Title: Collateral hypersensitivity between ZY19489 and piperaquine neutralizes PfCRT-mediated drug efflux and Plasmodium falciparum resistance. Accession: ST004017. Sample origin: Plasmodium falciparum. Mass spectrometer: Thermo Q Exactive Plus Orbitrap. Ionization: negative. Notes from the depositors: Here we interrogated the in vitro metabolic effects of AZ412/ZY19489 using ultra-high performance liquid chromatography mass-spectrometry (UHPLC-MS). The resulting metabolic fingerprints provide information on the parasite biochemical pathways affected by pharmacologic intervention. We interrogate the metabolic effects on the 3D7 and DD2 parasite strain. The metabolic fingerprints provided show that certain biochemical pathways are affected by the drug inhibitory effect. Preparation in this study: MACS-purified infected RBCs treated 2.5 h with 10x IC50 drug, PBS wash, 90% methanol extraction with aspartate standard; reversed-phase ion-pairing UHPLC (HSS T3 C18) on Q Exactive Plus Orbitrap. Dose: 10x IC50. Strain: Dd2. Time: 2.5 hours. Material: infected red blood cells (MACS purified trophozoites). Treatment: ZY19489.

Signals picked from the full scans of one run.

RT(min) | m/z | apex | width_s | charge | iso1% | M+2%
7.29 | 194.940 | 1.9e5 | 6 | - | - | -
7.29 | 194.917 | 1.7e5 | 4 | - | - | -
7.29 | 292.886 | 1.2e5 | 5 | - | - | -
7.29 | 495.867 | 1.1e5 | 15 | - | - | -
7.29 | 292.913 | 9.6e4 | 15 | - | - | -
7.29 | 194.930 | 9.0e4 | 3 | - | - | -
7.29 | 194.957 | 8.2e4 | 9 | - | - | -
7.29 | 176.919 | 8.1e4 | 3 | - | - | -
7.30 | 194.966 | 3.4e5 | 3 | - | - | -
7.30 | 158.925 | 3.1e5 | 6 | - | - | -
7.30 | 757.921 | 1.8e5 | 11 | - | - | -
7.30 | 176.932 | 1.4e5 | 8 | - | - | -
7.30 | 292.960 | 1.4e5 | 3 | - | - | -
7.30 | 194.939 | 1.1e5 | 8 | - | - | -
7.30 | 194.976 | 1.1e5 | 3 | - | - | -
7.30 | 588.858 | 9.6e4 | 10 | - | - | -
7.30 | 176.953 | 9.3e4 | 4 | - | - | -
7.30 | 300.909 | 9.2e4 | 13 | - | - | -
7.32 | 89.024 | 3.3e5 | 64 | - | - | -
7.32 | 220.943 | 1.5e5 | 16 | - | - | -
7.33 | 684.832 | 6.3e5 | 10 | - | - | -
7.33 | 218.140 | 3.6e5 | 5 | - | - | -
7.33 | 141.092 | 3.3e5 | 4 | - | - | -
7.33 | 96.977 | 3.1e5 | 2 | - | - | -
7.33 | 96.962 | 3.1e5 | 8 | - | - | -
7.33 | 178.940 | 2.6e5 | 5 | - | - | -
7.33 | 96.980 | 2.3e5 | 3 | - | - | -
7.33 | 96.957 | 1.8e5 | 3 | - | - | -
7.33 | 96.983 | 1.6e5 | 3 | - | - | -
7.33 | 490.881 | 1.5e5 | 11 | - | - | -
7.33 | 96.833 | 1.3e5 | 8 | - | - | -
7.33 | 156.991 | 1.3e5 | 12 | - | - | -
7.33 | 96.982 | 1.2e5 | 7 | - | - | -
7.33 | 782.809 | 1.1e5 | 8 | - | - | -
7.33 | 96.955 | 1.0e5 | 3 | - | - | -
7.33 | 132.946 | 9.5e4 | 11 | - | - | -
7.33 | 194.559 | 8.0e4 | 12 | - | - | -
7.34 | 96.968 | 5.8e5 | 6 | - | - | -
7.34 | 96.957 | 8.4e4 | 12 | - | - | -
7.35 | 96.979 | 3.2e5 | 9 | - | - | -
7.36 | 194.942 | 4.5e5 | 6 | - | - | -
7.36 | 139.980 | 2.8e5 | 12 | - | - | -
7.36 | 624.801 | 7.6e4 | 15 | - | - | -
7.37 | 292.886 | 9.4e4 | 5 | - | - | -
7.38 | 122.966 | 1.3e5 | 17 | - | - | -
7.39 | 194.967 | 1.9e5 | 5 | - | - | -
7.39 | 194.912 | 7.3e4 | 6 | - | - | -
7.40 | 261.028 | 8.9e4 | 7 | - | - | -
7.40 | 706.813 | 7.7e4 | 6 | - | - | -
7.41 | 193.035 | 1.7e5 | 16 | - | - | -
7.41 | 270.075 | 1.4e5 | 4 | - | - | -
7.42 | 232.119 | 5.7e5 | 9 | 1 | 10 | -
7.42 | 208.074 | 1.2e5 | 4 | - | - | -
7.43 | 204.124 | 6.9e4 | 12 | - | - | -
7.44 | 100.934 | 3.2e5 | 7 | - | - | -
7.44 | 130.944 | 2.4e5 | 20 | - | - | -
7.44 | 115.921 | 8.4e4 | 10 | - | - | -
7.44 | 254.959 | 7.2e4 | 5 | - | - | -
7.45 | 217.003 | 1.1e5 | 5 | - | - | -
7.45 | 140.986 | 8.8e4 | 7 | - | - | -
7.46 | 110.976 | 1.5e5 | 6 | - | - | -
7.46 | 208.953 | 1.4e5 | 5 | - | - | -
7.46 | 119.035 | 1.2e5 | 11 | - | - | -
7.46 | 172.134 | 1.1e5 | 6 | - | - | -
7.47 | 142.972 | 2.5e5 | 8 | - | - | -
7.47 | 144.968 | 2.1e5 | 7 | - | - | -
7.47 | 219.087 | 1.2e5 | 4 | - | - | -
7.47 | 218.103 | 9.9e4 | 9 | - | - | -
7.47 | 168.969 | 7.3e4 | 9 | - | - | -
7.48 | 190.971 | 2.5e5 | 7 | - | - | -
7.48 | 188.975 | 1.8e5 | 8 | - | - | -
7.48 | 310.203 | 1.7e5 | 4 | 1 | 15 | -
7.48 | 174.046 | 1.4e5 | 8 | - | - | -
7.48 | 108.012 | 1.3e5 | 8 | - | - | -
7.48 | 189.974 | 1.3e5 | 6 | - | - | -
7.48 | 107.013 | 1.3e5 | 8 | - | - | -
7.48 | 531.126 | 1.2e5 | 6 | - | - | -
7.48 | 187.979 | 9.1e4 | 8 | - | - | -
7.48 | 170.964 | 7.5e4 | 8 | - | - | -
7.49 | 109.009 | 2.5e5 | 9 | - | - | -
7.49 | 121.011 | 2.4e5 | 10 | - | - | -
7.49 | 101.005 | 2.2e5 | 9 | - | - | -
7.49 | 454.977 | 2.2e5 | 6 | - | - | -
7.49 | 175.098 | 1.5e5 | 12 | - | - | -
7.49 | 159.011 | 1.3e5 | 9 | - | - | -
7.49 | 205.052 | 1.3e5 | 8 | - | - | -
7.49 | 151.020 | 9.0e4 | 7 | - | - | -
7.49 | 345.276 | 6.9e4 | 8 | - | - | -
7.50 | 175.042 | 6.3e5 | 7 | 1 | 5 | -
7.50 | 176.037 | 3.8e5 | 8 | - | - | -
7.50 | 158.119 | 2.1e5 | 27 | 1 | 10 | -
7.50 | 173.026 | 1.6e5 | 9 | - | - | -
7.50 | 203.037 | 9.1e4 | 8 | - | - | -
7.50 | 161.026 | 7.5e4 | 8 | - | - | -
7.50 | 189.021 | 7.4e4 | 9 | - | - | -
7.50 | 519.052 | 7.0e4 | 4 | - | - | -
7.51 | 105.019 | 3.5e5 | 25 | - | - | -
7.51 | 135.027 | 1.8e5 | 8 | - | - | -
7.51 | 151.023 | 1.6e5 | 9 | - | - | -
7.51 | 129.015 | 1.4e5 | 9 | - | - | -
